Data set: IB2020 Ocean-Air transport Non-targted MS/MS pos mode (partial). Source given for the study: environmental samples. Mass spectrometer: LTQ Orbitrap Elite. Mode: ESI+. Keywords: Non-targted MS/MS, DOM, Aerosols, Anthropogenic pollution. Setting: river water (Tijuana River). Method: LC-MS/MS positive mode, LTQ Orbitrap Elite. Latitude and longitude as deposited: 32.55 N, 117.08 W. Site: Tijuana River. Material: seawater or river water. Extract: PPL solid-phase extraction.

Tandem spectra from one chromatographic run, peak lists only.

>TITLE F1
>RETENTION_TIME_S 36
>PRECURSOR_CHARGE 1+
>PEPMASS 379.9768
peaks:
74.1014 <3>
98.9307 <3>
127.1223 <4>
131.0860 <3>
164.9197 <8>
167.9789 <15>
185.9892 <6>
194.1639 <3>
198.9734 <41>
242.0132 <4>
260.0260 <100>
282.3071 <3>
313.7278 <3>
342.7525 <3>

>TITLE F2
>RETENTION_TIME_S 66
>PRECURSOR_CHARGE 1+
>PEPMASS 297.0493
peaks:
122.0706 <1>
191.0759 <4>
217.0913 <100>
235.1020 <13>
297.0481 <67>

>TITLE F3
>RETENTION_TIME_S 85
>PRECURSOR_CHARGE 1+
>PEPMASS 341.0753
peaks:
217.0911 <2>
261.1174 <100>
323.1249 <1>
341.0743 <36>

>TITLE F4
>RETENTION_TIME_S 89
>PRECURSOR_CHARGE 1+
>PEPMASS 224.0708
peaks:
112.0208 <1>
113.0591 <1>
115.0748 <1>
164.0692 <1>
178.0848 <1>
192.0638 <1>
206.0783 <1>
206.1149 <1>
224.0704 <100>

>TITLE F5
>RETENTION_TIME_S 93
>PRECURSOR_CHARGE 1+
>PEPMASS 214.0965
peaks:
89.0592 <3>
101.0592 <2>
117.0377 <7>
126.0433 <100>
133.0854 <2>
135.0486 <8>
147.0668 <3>
154.0969 <2>
163.0275 <1>
182.0919 <5>
192.0825 <6>
195.1222 <1>
207.0535 <4>
214.0959 <36>

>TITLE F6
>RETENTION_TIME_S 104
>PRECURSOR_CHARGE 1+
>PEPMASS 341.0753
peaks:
217.0917 <2>
261.1178 <100>
262.1196 <17>
341.0745 <28>

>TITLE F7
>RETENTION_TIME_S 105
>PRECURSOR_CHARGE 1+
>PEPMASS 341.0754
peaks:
217.0914 <2>
261.1175 <100>
262.1194 <13>
341.0742 <30>

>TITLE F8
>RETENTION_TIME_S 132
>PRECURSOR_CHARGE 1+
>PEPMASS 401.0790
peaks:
233.0692 <3>
251.0800 <1>
277.0953 <7>
321.1214 <93>
322.1248 <12>
401.0780 <100>

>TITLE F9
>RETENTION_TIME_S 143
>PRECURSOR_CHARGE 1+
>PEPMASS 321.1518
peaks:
101.0591 <3>
260.1484 <2>
303.1403 <69>
304.1453 <7>
321.1498 <100>

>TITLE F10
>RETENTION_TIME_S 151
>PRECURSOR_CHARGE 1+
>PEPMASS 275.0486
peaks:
172.0424 <1>
275.0476 <100>

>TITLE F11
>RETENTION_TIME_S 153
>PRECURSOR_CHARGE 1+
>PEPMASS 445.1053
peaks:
233.0688 <1>
277.0951 <2>
321.1213 <3>
365.1472 <63>
366.1506 <9>
445.1036 <100>

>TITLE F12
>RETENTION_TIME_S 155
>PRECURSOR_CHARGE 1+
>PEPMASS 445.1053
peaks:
233.0693 <1>
277.0954 <2>
321.1214 <3>
365.1475 <63>
366.1508 <9>
445.1040 <100>

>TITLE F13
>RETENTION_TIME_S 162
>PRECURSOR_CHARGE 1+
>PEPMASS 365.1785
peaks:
101.0592 <1>
232.1537 <1>
347.1668 <42>
348.1710 <7>
365.1767 <100>

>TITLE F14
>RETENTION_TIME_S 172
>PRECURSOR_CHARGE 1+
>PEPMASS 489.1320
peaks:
233.0686 <1>
251.0797 <1>
277.0950 <2>
303.1110 <1>
321.1215 <1>
365.1472 <2>
409.1735 <35>
410.1768 <6>
489.1299 <100>

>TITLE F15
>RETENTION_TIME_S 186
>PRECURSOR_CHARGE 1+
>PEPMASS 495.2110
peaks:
58.9422 <32>
77.9233 <52>
92.0467 <32>
101.0250 <35>
110.1022 <31>
191.0302 <32>
272.1863 <31>
279.1388 <35>
297.1288 <39>
330.6534 <38>
349.1823 <79>
366.1693 <32>
477.1865 <100>
478.0151 <32>

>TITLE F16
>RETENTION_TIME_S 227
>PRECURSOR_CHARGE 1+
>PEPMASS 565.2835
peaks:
565.2811 <100>

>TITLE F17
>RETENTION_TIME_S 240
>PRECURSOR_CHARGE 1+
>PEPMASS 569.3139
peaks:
569.3121 <100>

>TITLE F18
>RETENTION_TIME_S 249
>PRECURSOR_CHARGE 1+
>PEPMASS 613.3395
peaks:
613.3380 <100>

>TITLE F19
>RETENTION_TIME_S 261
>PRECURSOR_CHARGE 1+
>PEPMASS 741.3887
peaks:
741.3854 <100>
741.5025 <3>
741.5502 <4>

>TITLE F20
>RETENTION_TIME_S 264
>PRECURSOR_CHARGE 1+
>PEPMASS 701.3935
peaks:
701.3903 <100>

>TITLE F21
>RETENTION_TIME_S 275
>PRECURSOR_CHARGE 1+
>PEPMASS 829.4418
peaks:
829.4372 <100>

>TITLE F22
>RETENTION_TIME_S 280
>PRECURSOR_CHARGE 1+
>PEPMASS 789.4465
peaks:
789.4427 <100>

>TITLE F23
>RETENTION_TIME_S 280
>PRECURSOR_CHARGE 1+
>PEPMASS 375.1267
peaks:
303.1773 <1>
375.1278 <100>

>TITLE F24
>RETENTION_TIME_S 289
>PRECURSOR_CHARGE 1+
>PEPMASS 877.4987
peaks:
877.4939 <100>
877.7065 <3>

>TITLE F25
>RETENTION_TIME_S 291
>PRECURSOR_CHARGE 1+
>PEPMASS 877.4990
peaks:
877.4940 <100>
877.7067 <3>

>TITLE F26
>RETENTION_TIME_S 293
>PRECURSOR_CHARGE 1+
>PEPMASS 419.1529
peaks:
419.1476 <100>
419.1870 <17>

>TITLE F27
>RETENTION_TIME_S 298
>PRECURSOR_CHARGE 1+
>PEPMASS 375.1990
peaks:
347.1298 <1>
375.1983 <100>

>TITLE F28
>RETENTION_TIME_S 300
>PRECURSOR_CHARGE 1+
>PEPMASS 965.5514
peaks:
965.5453 <100>
965.7117 <4>
965.7913 <3>

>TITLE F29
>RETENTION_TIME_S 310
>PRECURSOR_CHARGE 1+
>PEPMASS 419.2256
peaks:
391.1569 <2>
419.2275 <100>

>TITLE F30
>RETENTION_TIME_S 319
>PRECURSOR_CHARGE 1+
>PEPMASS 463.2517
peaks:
462.2268 <1>
463.2390 <100>
463.2880 <63>

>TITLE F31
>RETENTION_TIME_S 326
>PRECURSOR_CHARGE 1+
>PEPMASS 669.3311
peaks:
669.3276 <100>

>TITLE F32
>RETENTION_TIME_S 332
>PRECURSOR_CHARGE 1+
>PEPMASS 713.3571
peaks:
713.3536 <100>

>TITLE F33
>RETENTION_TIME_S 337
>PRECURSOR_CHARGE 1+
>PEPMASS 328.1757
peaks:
327.0219 <31>
327.0858 <39>
328.0284 <73>
328.0925 <100>
328.1891 <13>
328.2261 <9>

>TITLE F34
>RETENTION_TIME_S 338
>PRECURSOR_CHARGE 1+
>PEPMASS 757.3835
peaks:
757.3785 <100>

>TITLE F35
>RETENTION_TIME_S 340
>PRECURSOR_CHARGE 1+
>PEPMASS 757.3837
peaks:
757.3709 <100>

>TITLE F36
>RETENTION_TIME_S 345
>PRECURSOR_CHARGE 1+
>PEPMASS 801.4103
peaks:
801.4014 <100>
801.6077 <3>

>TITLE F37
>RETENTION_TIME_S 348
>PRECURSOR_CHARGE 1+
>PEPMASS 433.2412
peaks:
431.9987 <1>
432.2318 <2>
432.3495 <2>
433.2343 <100>
433.2783 <31>

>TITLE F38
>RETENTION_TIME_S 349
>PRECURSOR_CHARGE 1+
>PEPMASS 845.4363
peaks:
845.4286 <100>

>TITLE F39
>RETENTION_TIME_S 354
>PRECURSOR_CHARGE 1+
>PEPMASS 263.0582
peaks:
210.0782 <1>
245.0470 <30>
246.0504 <5>
263.0590 <100>

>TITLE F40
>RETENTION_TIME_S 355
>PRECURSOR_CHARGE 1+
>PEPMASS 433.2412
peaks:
432.2142 <1>
432.2526 <1>
433.2346 <100>
433.2749 <16>

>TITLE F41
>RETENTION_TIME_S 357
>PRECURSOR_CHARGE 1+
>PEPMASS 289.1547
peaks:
97.0643 <16>
122.0596 <27>
138.0909 <58>
139.0943 <11>
140.1065 <22>
150.0545 <80>
151.0579 <15>
152.0701 <15>
164.0701 <38>
230.1169 <18>
244.1325 <11>
272.1273 <34>
273.1309 <15>
289.1554 <100>

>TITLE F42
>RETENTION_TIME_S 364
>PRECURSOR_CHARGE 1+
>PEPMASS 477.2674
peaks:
476.2376 <3>
476.2843 <2>
477.2506 <100>
477.3014 <71>
477.3868 <3>

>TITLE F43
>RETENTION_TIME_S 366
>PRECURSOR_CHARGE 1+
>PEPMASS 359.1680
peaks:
192.0803 <1>
359.1668 <100>

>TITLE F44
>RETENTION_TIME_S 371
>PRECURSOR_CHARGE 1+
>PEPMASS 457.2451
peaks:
72.0803 <17>
97.0754 <6>
114.1020 <100>
131.1286 <74>
267.1011 <10>
295.0951 <6>
299.1268 <17>
317.1492 <9>
333.1919 <14>
334.1750 <9>
343.1359 <8>
398.1946 <15>
439.2331 <23>
440.2169 <20>

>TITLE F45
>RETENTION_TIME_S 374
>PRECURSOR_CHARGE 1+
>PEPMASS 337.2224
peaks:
115.0749 <100>
153.0646 <10>
223.1431 <23>
277.1569 <10>
305.1497 <13>
305.1874 <9>

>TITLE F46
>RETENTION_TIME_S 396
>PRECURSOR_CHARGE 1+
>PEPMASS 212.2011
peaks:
155.1426 <2>
212.2005 <100>

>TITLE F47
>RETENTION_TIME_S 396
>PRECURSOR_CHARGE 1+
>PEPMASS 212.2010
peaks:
155.1428 <2>
212.2007 <100>

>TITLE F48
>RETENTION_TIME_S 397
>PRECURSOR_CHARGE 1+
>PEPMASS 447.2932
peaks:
446.2802 <14>
447.2956 <100>

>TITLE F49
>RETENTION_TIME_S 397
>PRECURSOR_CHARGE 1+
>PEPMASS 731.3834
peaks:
60.0490 <1>
161.8137 <1>
185.9557 <2>
240.1382 <1>
241.0942 <2>
283.1400 <2>
312.1846 <1>
420.2556 <2>
456.2094 <1>
464.2815 <3>
498.8760 <1>
508.3011 <1>
623.4252 <1>
731.3835 <100>

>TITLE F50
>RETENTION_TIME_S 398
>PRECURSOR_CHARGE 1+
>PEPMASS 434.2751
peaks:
135.0795 <100>

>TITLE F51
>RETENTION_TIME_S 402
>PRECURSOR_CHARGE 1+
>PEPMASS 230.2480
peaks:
212.2365 <13>
230.2470 <100>

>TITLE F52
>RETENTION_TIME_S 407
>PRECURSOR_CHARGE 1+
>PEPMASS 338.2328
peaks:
118.0858 <100>
306.1740 <1>
320.2212 <2>
338.2347 <98>

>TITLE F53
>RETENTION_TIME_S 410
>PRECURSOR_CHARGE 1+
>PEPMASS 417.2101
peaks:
416.3514 <39>
417.2065 <100>
417.3516 <10>

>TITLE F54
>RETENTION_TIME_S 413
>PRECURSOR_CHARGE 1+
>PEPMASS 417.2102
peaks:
416.3515 <27>
417.0705 <3>
417.2038 <100>
417.2565 <32>
417.3488 <6>

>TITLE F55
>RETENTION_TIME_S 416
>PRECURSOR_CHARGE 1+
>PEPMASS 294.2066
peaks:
74.0597 <3>
294.2051 <100>

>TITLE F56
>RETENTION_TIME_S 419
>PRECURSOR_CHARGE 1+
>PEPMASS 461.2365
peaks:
461.2313 <100>

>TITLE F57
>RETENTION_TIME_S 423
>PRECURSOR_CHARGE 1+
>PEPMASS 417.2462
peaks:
417.2082 <36>
417.2505 <100>

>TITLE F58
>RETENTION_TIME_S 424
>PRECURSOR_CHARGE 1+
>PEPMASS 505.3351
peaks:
505.2601 <19>
505.3337 <100>

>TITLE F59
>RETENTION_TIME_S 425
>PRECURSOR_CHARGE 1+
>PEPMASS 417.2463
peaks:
130.0858 <2>
417.2437 <100>

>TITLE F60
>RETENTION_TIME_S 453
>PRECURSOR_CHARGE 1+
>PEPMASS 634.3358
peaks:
421.2105 <18>
435.1872 <15>
453.2360 <21>
461.2067 <12>
481.2292 <11>
491.2145 <20>
492.2256 <55>
493.2330 <53>
509.2252 <100>
510.2327 <13>
511.2398 <12>
542.2570 <13>
560.2701 <25>
616.2950 <20>
